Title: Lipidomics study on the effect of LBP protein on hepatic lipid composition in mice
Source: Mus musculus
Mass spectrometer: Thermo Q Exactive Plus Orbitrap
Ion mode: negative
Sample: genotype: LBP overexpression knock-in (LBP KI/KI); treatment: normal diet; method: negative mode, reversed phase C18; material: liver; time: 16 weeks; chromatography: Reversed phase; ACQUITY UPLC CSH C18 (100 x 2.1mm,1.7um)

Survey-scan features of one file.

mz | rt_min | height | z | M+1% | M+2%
301.539 | 0.58 | 5.4e4 | - | - | -
660.760 | 0.58 | 4.2e4 | - | - | -
341.194 | 0.63 | 3.9e4 | - | - | -
232.923 | 0.70 | 8.6e4 | - | - | -
330.919 | 0.70 | 7.2e4 | - | - | -
560.883 | 0.70 | 4.8e4 | - | - | -
520.907 | 0.72 | 1.1e5 | - | - | -
604.807 | 0.72 | 3.8e4 | - | - | -
734.763 | 0.74 | 4.8e4 | - | - | -
644.785 | 0.74 | 4.8e4 | - | - | -
225.895 | 0.76 | 1.9e5 | - | - | -
336.856 | 0.76 | 1.3e5 | - | - | -
262.767 | 0.76 | 1.0e5 | - | - | -
390.869 | 0.76 | 9.5e4 | - | - | -
270.749 | 0.78 | 1.1e5 | - | - | -
464.852 | 0.81 | 4.5e4 | - | - | -
343.941 | 1.04 | 2.3e5 | - | - | -
785.073 | 1.04 | 2.2e5 | - | - | -
801.046 | 1.04 | 1.4e5 | - | - | -
305.026 | 1.07 | 2.7e5 | - | - | -
332.920 | 1.07 | 1.7e5 | - | - | -
374.263 | 1.07 | 1.3e5 | - | - | -
638.994 | 1.09 | 1.1e5 | - | - | -
257.138 | 1.11 | 2.5e5 | - | - | -
308.958 | 1.11 | 2.3e5 | - | - | -
296.880 | 1.11 | 2.1e5 | - | - | -
473.148 | 1.11 | 1.6e5 | - | - | -
416.880 | 1.11 | 1.4e5 | - | - | -
534.788 | 1.11 | 1.1e5 | - | - | -
528.894 | 1.11 | 9.9e4 | - | - | -
213.148 | 1.11 | 8.2e4 | - | - | -
403.941 | 1.11 | 7.7e4 | - | - | -
432.854 | 1.13 | 2.4e5 | - | - | -
516.815 | 1.13 | 2.3e5 | - | - | -
324.932 | 1.13 | 2.2e5 | - | - | -
213.048 | 1.13 | 2.2e5 | - | - | -
500.841 | 1.13 | 2.1e5 | - | - | -
408.893 | 1.13 | 2.1e5 | - | - | -
453.283 | 1.13 | 1.5e5 | - | - | -
460.906 | 1.13 | 1.4e5 | - | - | -
600.777 | 1.13 | 1.3e5 | - | - | -
240.971 | 1.13 | 1.0e5 | - | - | -
668.763 | 1.13 | 8.3e4 | - | - | -
444.933 | 1.13 | 7.8e4 | - | - | -
552.854 | 1.13 | 7.1e4 | - | - | -
273.048 | 1.13 | 7.1e4 | - | - | -
354.839 | 1.13 | 6.2e4 | - | - | -
448.828 | 1.16 | 2.2e5 | - | - | -
392.919 | 1.16 | 2.1e5 | - | - | -
584.803 | 1.16 | 2.0e5 | - | - | -
476.880 | 1.16 | 1.7e5 | - | - | -
532.789 | 1.16 | 1.6e5 | - | - | -
376.945 | 1.16 | 1.3e5 | - | - | -
484.867 | 1.16 | 1.3e5 | - | - | -
492.854 | 1.16 | 1.2e5 | - | - | -
241.143 | 1.16 | 9.6e4 | - | - | -
644.802 | 1.16 | 9.0e4 | - | - | -
400.907 | 1.16 | 8.0e4 | - | - | -
712.789 | 1.16 | 7.8e4 | - | - | -
436.945 | 1.16 | 7.3e4 | - | - | -
579.851 | 1.16 | 6.4e4 | - | - | -
223.132 | 1.16 | 6.3e4 | - | - | -
420.248 | 1.18 | 2.1e5 | 1 | 40 | -
374.242 | 1.18 | 1.7e5 | - | - | -
340.906 | 1.18 | 9.5e4 | - | - | -
424.867 | 1.18 | 8.7e4 | - | - | -
316.034 | 1.18 | 5.4e4 | - | - | -
502.840 | 1.18 | 4.2e4 | - | - | -
377.156 | 1.20 | 7.4e4 | - | - | -
209.153 | 1.20 | 6.7e4 | - | - | -
538.850 | 1.20 | 5.6e4 | - | - | -
548.180 | 1.20 | 5.2e4 | - | - | -
306.966 | 1.20 | 5.2e4 | - | - | -
448.956 | 1.20 | 5.0e4 | - | - | -
240.130 | 1.22 | 6.3e4 | - | - | -
489.872 | 1.22 | 4.7e4 | - | - | -
588.894 | 1.22 | 3.8e4 | - | - | -
473.236 | 1.24 | 6.7e4 | - | - | -
622.811 | 1.24 | 6.0e4 | - | - | -
286.863 | 1.24 | 5.5e4 | - | - | -
302.941 | 1.24 | 5.4e4 | - | - | -
352.984 | 1.24 | 5.1e4 | - | - | -
327.252 | 1.24 | 4.3e4 | - | - | -
421.182 | 1.24 | 3.8e4 | - | - | -
236.104 | 1.27 | 1.4e5 | - | - | -
221.153 | 1.27 | 1.1e5 | - | - | -
454.889 | 1.27 | 9.5e4 | - | - | -
562.812 | 1.27 | 8.1e4 | - | - | -
361.161 | 1.27 | 6.7e4 | - | - | -
617.270 | 1.27 | 4.6e4 | - | - | -
282.904 | 1.27 | 4.2e4 | - | - | -
307.114 | 1.27 | 4.1e4 | - | - | -
636.129 | 1.27 | 3.7e4 | - | - | -
438.915 | 1.29 | 1.0e5 | - | - | -
407.278 | 1.29 | 9.1e4 | - | - | -
390.237 | 1.29 | 4.9e4 | - | - | -
478.850 | 1.31 | 1.1e5 | - | - | -
426.836 | 1.31 | 1.1e5 | - | - | -
342.876 | 1.31 | 8.6e4 | - | - | -
405.187 | 1.31 | 5.2e4 | - | - | -
385.221 | 1.31 | 5.1e4 | - | - | -
470.864 | 1.31 | 4.9e4 | - | - | -
410.863 | 1.33 | 1.8e5 | - | - | -
311.184 | 1.33 | 7.5e4 | - | - | -
494.824 | 1.33 | 7.5e4 | - | - | -
263.007 | 1.33 | 5.7e4 | - | - | -
630.799 | 1.33 | 5.5e4 | - | - | -
333.133 | 1.33 | 5.0e4 | - | - | -
214.992 | 1.33 | 4.6e4 | - | - | -
643.285 | 1.36 | 1.8e5 | 1 | 33 | -
370.928 | 1.36 | 7.9e4 | - | - | -
666.056 | 1.38 | 1.6e5 | 1 | 52 | -
311.166 | 1.38 | 1.5e5 | - | - | -
322.164 | 1.38 | 1.3e5 | - | - | -
555.269 | 1.38 | 7.2e4 | - | - | -
703.247 | 1.40 | 1.2e5 | - | - | -
771.234 | 1.40 | 7.0e4 | - | - | -
606.221 | 1.40 | 4.9e4 | - | - | -
257.101 | 1.40 | 4.9e4 | - | - | -
687.272 | 1.42 | 1.9e5 | 1 | 38 | -
839.219 | 1.42 | 5.0e4 | - | - | -
360.219 | 1.42 | 3.9e4 | - | - | -
225.148 | 1.42 | 3.8e4 | - | - | -
546.837 | 1.45 | 6.3e4 | - | - | -
582.221 | 1.45 | 4.0e4 | - | - | -
303.143 | 1.45 | 3.7e4 | - | - | -
470.022 | 1.45 | 3.7e4 | - | - | -
498.260 | 1.47 | 1.4e5 | 1 | 37 | -
410.234 | 1.47 | 7.8e4 | - | - | -
238.917 | 1.47 | 7.1e4 | - | - | -
204.992 | 1.47 | 6.5e4 | - | - | -
566.247 | 1.47 | 6.5e4 | - | - | -
645.301 | 1.47 | 6.5e4 | - | - | -
590.247 | 1.47 | 6.5e4 | - | - | -
755.259 | 1.47 | 5.6e4 | - | - | -
650.208 | 1.47 | 4.4e4 | - | - | -
614.825 | 1.47 | 4.2e4 | - | - | -
249.148 | 1.47 | 3.7e4 | - | - | -
562.312 | 1.49 | 2.6e5 | 1 | 28 | -
386.235 | 1.49 | 1.5e5 | 1 | 34 | -
540.820 | 1.49 | 4.8e4 | - | - | -
520.265 | 1.49 | 4.6e4 | - | - | -
507.269 | 1.52 | 2.1e5 | 1 | 29 | -
325.182 | 1.52 | 2.0e5 | - | - | -
277.971 | 1.52 | 5.3e4 | - | - | -
279.037 | 1.52 | 4.2e4 | - | - | -
259.117 | 1.52 | 3.9e4 | - | - | -
318.905 | 1.52 | 3.8e4 | - | - | -
264.872 | 1.52 | 3.8e4 | - | - | -
474.259 | 1.54 | 6.4e4 | - | - | -
552.306 | 1.54 | 5.4e4 | - | - | -
656.350 | 1.54 | 4.0e4 | - | - | -
224.795 | 1.54 | 3.8e4 | - | - | -
445.070 | 1.54 | 3.8e4 | - | - | -
327.178 | 1.54 | 3.8e4 | - | - | -
696.288 | 1.56 | 1.0e5 | 1 | 32 | -
232.930 | 1.56 | 5.0e4 | - | - | -
689.286 | 1.56 | 4.3e4 | - | - | -
512.296 | 1.58 | 1.1e5 | 1 | 41 | -
608.237 | 1.58 | 6.4e4 | - | - | -
270.889 | 1.58 | 5.3e4 | - | - | -
286.968 | 1.61 | 1.7e5 | - | - | -
672.289 | 1.61 | 9.4e4 | - | - | -
748.301 | 1.61 | 9.1e4 | - | - | -
660.250 | 1.61 | 8.3e4 | - | - | -
654.231 | 1.61 | 6.9e4 | - | - | -
312.224 | 1.61 | 6.1e4 | - | - | -
632.355 | 1.61 | 5.8e4 | - | - | -
275.018 | 1.61 | 5.8e4 | - | - | -
764.275 | 1.61 | 5.7e4 | - | - | -
722.220 | 1.61 | 5.5e4 | - | - | -
506.902 | 1.61 | 5.3e4 | - | - | -
243.086 | 1.61 | 5.2e4 | - | - | -
606.299 | 1.63 | 1.3e5 | - | - | -
740.275 | 1.63 | 8.4e4 | - | - | -
718.284 | 1.63 | 7.5e4 | - | - | -
652.222 | 1.63 | 7.0e4 | - | - | -
786.271 | 1.63 | 6.1e4 | - | - | -
674.287 | 1.63 | 5.8e4 | - | - | -
649.291 | 1.63 | 3.8e4 | - | - | -
228.975 | 1.63 | 3.7e4 | - | - | -
552.270 | 1.65 | 2.2e5 | 1 | 30 | -
724.301 | 1.65 | 1.0e5 | 1 | 40 | -
775.247 | 1.65 | 5.8e4 | - | - | -
215.065 | 1.65 | 5.1e4 | - | - | -
380.083 | 1.65 | 3.9e4 | - | - | -
478.291 | 1.65 | 3.7e4 | - | - | -
504.307 | 1.67 | 1.8e5 | 1 | 22 | -
301.543 | 1.67 | 1.0e5 | - | - | -
716.275 | 1.67 | 9.9e4 | - | - | -
584.237 | 1.67 | 8.5e4 | - | - | -
249.806 | 1.67 | 7.1e4 | - | - | -
701.243 | 1.67 | 6.8e4 | - | - | -
528.306 | 1.67 | 6.4e4 | - | - | -
615.346 | 1.67 | 5.8e4 | - | - | -
578.298 | 1.67 | 5.0e4 | - | - | -
293.210 | 1.67 | 4.7e4 | - | - | -
273.133 | 1.67 | 4.6e4 | - | - | -
245.041 | 1.67 | 4.1e4 | - | - | -
700.302 | 1.70 | 2.6e5 | 1 | 29 | -
694.285 | 1.70 | 1.9e5 | - | - | -
404.102 | 1.70 | 1.7e5 | - | - | -
636.250 | 1.70 | 1.3e5 | 1 | 53 | -
648.289 | 1.70 | 1.2e5 | - | - | -
554.299 | 1.70 | 1.0e5 | - | - | -
608.354 | 1.70 | 8.9e4 | - | - | -
267.195 | 1.70 | 6.7e4 | - | - | -
243.195 | 1.70 | 5.0e4 | - | - | -
343.005 | 1.70 | 4.9e4 | - | - | -
215.986 | 1.70 | 4.4e4 | - | - | -
370.972 | 1.70 | 4.1e4 | - | - | -
362.235 | 1.72 | 2.7e5 | 1 | 22 | -
707.259 | 1.72 | 1.1e5 | - | - | -
762.271 | 1.72 | 9.0e4 | - | - | -
630.233 | 1.72 | 8.5e4 | - | - | -
616.289 | 1.72 | 7.2e4 | - | - | -
698.219 | 1.72 | 6.9e4 | - | - | -
217.106 | 1.72 | 6.9e4 | - | - | -
348.938 | 1.72 | 6.1e4 | - | - | -
655.245 | 1.72 | 5.4e4 | - | - | -
275.148 | 1.72 | 5.0e4 | - | - | -
830.258 | 1.72 | 4.5e4 | - | - | -
720.209 | 1.72 | 4.0e4 | - | - | -
269.138 | 1.72 | 3.8e4 | - | - | -
279.231 | 1.72 | 3.8e4 | - | - | -
339.197 | 1.74 | 2.3e5 | 1 | 26 | -
214.998 | 1.74 | 1.0e5 | - | - | -
768.288 | 1.74 | 7.6e4 | - | - | -
254.974 | 1.74 | 6.1e4 | - | - | -
704.237 | 1.74 | 5.2e4 | - | - | -
846.231 | 1.74 | 4.9e4 | - | - | -
321.951 | 1.74 | 3.9e4 | - | - | -
528.270 | 1.76 | 1.6e5 | 1 | 24 | -
388.250 | 1.76 | 1.6e5 | 1 | 41 | -
422.942 | 1.76 | 1.3e5 | - | - | -
665.288 | 1.76 | 9.5e4 | - | - | -
518.246 | 1.76 | 7.2e4 | - | - | -
236.013 | 1.76 | 6.3e4 | - | - | -
484.912 | 1.76 | 4.9e4 | - | - | -
612.250 | 1.76 | 4.8e4 | - | - | -
430.859 | 1.76 | 4.4e4 | - | - | -
303.143 | 1.76 | 4.0e4 | - | - | -
296.229 | 1.76 | 3.9e4 | - | - | -
354.955 | 1.79 | 1.3e5 | - | - | -
328.056 | 1.79 | 9.1e4 | - | - | -
658.330 | 1.79 | 8.5e4 | - | - | -
847.189 | 1.79 | 6.8e4 | - | - | -
266.149 | 1.79 | 5.6e4 | - | - | -
297.984 | 1.79 | 5.4e4 | - | - | -
551.256 | 1.79 | 4.3e4 | - | - | -
416.925 | 1.79 | 4.2e4 | - | - | -
207.101 | 1.79 | 3.9e4 | - | - | -
496.265 | 1.81 | 2.1e5 | 1 | 28 | -
526.312 | 1.81 | 1.5e5 | 1 | 42 | -
211.881 | 1.81 | 5.1e4 | - | - | -
472.832 | 1.81 | 5.1e4 | - | - | -
228.797 | 1.86 | 1.5e5 | - | - | -
522.281 | 1.86 | 8.0e4 | - | - | -
504.270 | 1.86 | 6.3e4 | - | - | -
270.749 | 1.86 | 4.1e4 | - | - | -
249.148 | 1.88 | 4.2e4 | - | - | -
441.031 | 1.88 | 4.0e4 | - | - | -
490.929 | 1.90 | 5.3e4 | - | - | -
468.832 | 1.90 | 3.9e4 | - | - | -
552.328 | 1.92 | 9.6e4 | - | - | -
384.860 | 1.92 | 4.8e4 | - | - | -
214.992 | 1.92 | 4.4e4 | - | - | -
558.916 | 1.92 | 4.3e4 | - | - | -
520.907 | 1.92 | 4.1e4 | - | - | -
502.291 | 1.95 | 1.0e5 | - | - | -
598.851 | 1.95 | 5.6e4 | - | - | -
527.355 | 1.95 | 4.8e4 | - | - | -
332.858 | 1.95 | 4.6e4 | - | - | -
482.873 | 1.95 | 4.3e4 | - | - | -
436.875 | 1.95 | 4.3e4 | - | - | -
424.909 | 1.95 | 4.1e4 | - | - | -
566.834 | 1.95 | 4.1e4 | - | - | -
300.900 | 1.95 | 4.0e4 | - | - | -
554.286 | 1.97 | 5.6e4 | - | - | -
368.887 | 1.97 | 5.5e4 | - | - | -
402.882 | 1.97 | 4.7e4 | - | - | -
527.294 | 1.97 | 4.5e4 | - | - | -
608.352 | 2.01 | 7.0e4 | - | - | -
243.086 | 2.01 | 6.0e4 | - | - | -
594.338 | 2.01 | 5.6e4 | - | - | -
464.275 | 2.01 | 4.7e4 | - | - | -
431.262 | 2.01 | 4.4e4 | - | - | -
363.874 | 2.01 | 4.4e4 | - | - | -
390.868 | 2.04 | 6.9e4 | - | - | -
527.392 | 2.04 | 6.9e4 | - | - | -
652.341 | 2.04 | 6.0e4 | - | - | -
207.065 | 2.04 | 5.8e4 | - | - | -
254.974 | 2.04 | 4.4e4 | - | - | -
782.297 | 2.04 | 4.1e4 | - | - | -
210.948 | 2.06 | 2.5e5 | - | - | -
624.288 | 2.06 | 2.3e5 | 1 | 50 | -
692.275 | 2.06 | 2.2e5 | 1 | 28 | -
812.276 | 2.06 | 1.5e5 | - | - | -
754.244 | 2.06 | 1.2e5 | 1 | 64 | -
753.235 | 2.06 | 8.3e4 | - | - | -
828.249 | 2.06 | 7.9e4 | - | - | -
942.232 | 2.06 | 7.1e4 | - | - | -
346.015 | 2.06 | 7.0e4 | - | - | -
796.228 | 2.06 | 5.4e4 | - | - | -
299.221 | 2.06 | 4.9e4 | - | - | -
598.285 | 2.08 | 2.0e5 | 1 | 33 | -
584.354 | 2.08 | 2.0e5 | 1 | 33 | -
874.245 | 2.08 | 2.0e5 | 1 | 28 | -
660.278 | 2.08 | 1.8e5 | - | - | -
1103.645 | 2.08 | 1.6e5 | 1 | 47 | -
760.262 | 2.08 | 1.5e5 | - | - | -
822.230 | 2.08 | 1.4e5 | - | - | -
666.273 | 2.08 | 1.3e5 | - | - | -
557.317 | 2.08 | 1.3e5 | - | - | -
708.239 | 2.08 | 1.2e5 | - | - | -
1171.630 | 2.08 | 1.2e5 | - | - | -
682.256 | 2.08 | 1.1e5 | - | - | -
619.336 | 2.08 | 1.0e5 | - | - | -
654.307 | 2.08 | 9.9e4 | - | - | -
868.228 | 2.08 | 9.4e4 | - | - | -
734.259 | 2.08 | 9.3e4 | - | - | -
880.262 | 2.08 | 9.0e4 | - | - | -
722.295 | 2.08 | 9.0e4 | - | - | -
696.300 | 2.08 | 8.0e4 | - | - | -
622.233 | 2.08 | 7.7e4 | - | - | -
720.328 | 2.08 | 7.7e4 | - | - | -
750.243 | 2.08 | 7.5e4 | - | - | -
838.197 | 2.08 | 6.9e4 | - | - | -
640.251 | 2.08 | 6.9e4 | - | - | -
655.311 | 2.08 | 6.8e4 | - | - | -
776.227 | 2.08 | 6.7e4 | - | - | -
299.000 | 2.08 | 6.5e4 | - | - | -
209.080 | 2.08 | 6.2e4 | - | - | -
241.024 | 2.08 | 5.6e4 | - | - | -
215.065 | 2.08 | 5.4e4 | - | - | -
231.003 | 2.08 | 5.2e4 | - | - | -
271.005 | 2.08 | 5.1e4 | - | - | -
832.273 | 2.08 | 4.8e4 | - | - | -
324.252 | 2.08 | 4.6e4 | - | - | -
896.233 | 2.08 | 4.2e4 | - | - | -
285.169 | 2.08 | 4.0e4 | - | - | -
686.256 | 2.11 | 2.1e5 | 1 | 32 | -
890.217 | 2.11 | 9.8e4 | - | - | -
624.348 | 2.11 | 9.0e4 | - | - | -
621.397 | 2.11 | 6.6e4 | - | - | -
215.985 | 2.11 | 5.4e4 | - | - | -
241.179 | 2.11 | 4.8e4 | - | - | -
271.153 | 2.11 | 4.5e4 | - | - | -
638.364 | 2.13 | 1.5e5 | 1 | 28 | -
493.239 | 2.13 | 1.2e5 | - | - | -
685.250 | 2.13 | 1.0e5 | - | - | -
1061.674 | 2.13 | 7.7e4 | - | - | -
307.189 | 2.13 | 7.3e4 | - | - | -
349.873 | 2.13 | 6.2e4 | - | - | -
270.214 | 2.13 | 5.9e4 | - | - | -
958.206 | 2.13 | 5.8e4 | - | - | -
800.241 | 2.13 | 5.7e4 | - | - | -
467.239 | 2.13 | 4.9e4 | - | - | -
611.321 | 2.13 | 4.4e4 | - | - | -
213.013 | 2.13 | 4.1e4 | - | - | -
258.950 | 2.13 | 4.0e4 | - | - | -
764.286 | 2.15 | 9.7e4 | - | - | -
283.262 | 2.15 | 8.4e4 | - | - | -
266.149 | 2.15 | 7.8e4 | - | - | -
301.538 | 2.15 | 7.3e4 | - | - | -
582.233 | 2.17 | 2.2e5 | - | - | -
656.237 | 2.17 | 1.6e5 | - | - | -
702.317 | 2.17 | 1.3e5 | 1 | 44 | -
506.321 | 2.17 | 1.2e5 | - | - | -
947.606 | 2.17 | 1.1e5 | - | - | -
536.236 | 2.17 | 7.8e4 | - | - | -
409.094 | 2.17 | 6.0e4 | - | - | -
214.949 | 2.17 | 5.1e4 | - | - | -
296.229 | 2.17 | 4.5e4 | - | - | -
650.220 | 2.20 | 1.3e5 | - | - | -
313.200 | 2.20 | 6.8e4 | - | - | -
718.206 | 2.20 | 6.7e4 | - | - | -
536.296 | 2.20 | 6.6e4 | - | - | -
572.224 | 2.20 | 5.5e4 | - | - | -
588.250 | 2.22 | 2.8e5 | 1 | 30 | -
228.958 | 2.22 | 1.0e5 | - | - | -
620.187 | 2.22 | 5.2e4 | - | - | -
207.974 | 2.22 | 4.8e4 | - | - | -
297.205 | 2.24 | 5.6e4 | - | - | -
323.184 | 2.24 | 5.4e4 | - | - | -
871.265 | 2.26 | 1.2e5 | - | - | -
592.359 | 2.26 | 1.1e5 | - | - | -
683.278 | 2.26 | 9.2e4 | - | - | -
669.280 | 2.26 | 7.0e4 | - | - | -
215.163 | 2.26 | 5.9e4 | - | - | -
744.224 | 2.26 | 5.5e4 | - | - | -
214.952 | 2.26 | 4.8e4 | - | - | -
699.241 | 2.29 | 2.1e5 | - | - | -
614.266 | 2.29 | 1.4e5 | - | - | -
719.266 | 2.29 | 1.4e5 | 1 | 35 | -
698.233 | 2.29 | 1.3e5 | - | - | -
697.284 | 2.29 | 1.2e5 | - | - | -
819.248 | 2.29 | 1.1e5 | - | - | -
751.263 | 2.29 | 1.0e5 | - | - | -
506.286 | 2.29 | 1.0e5 | - | - | -
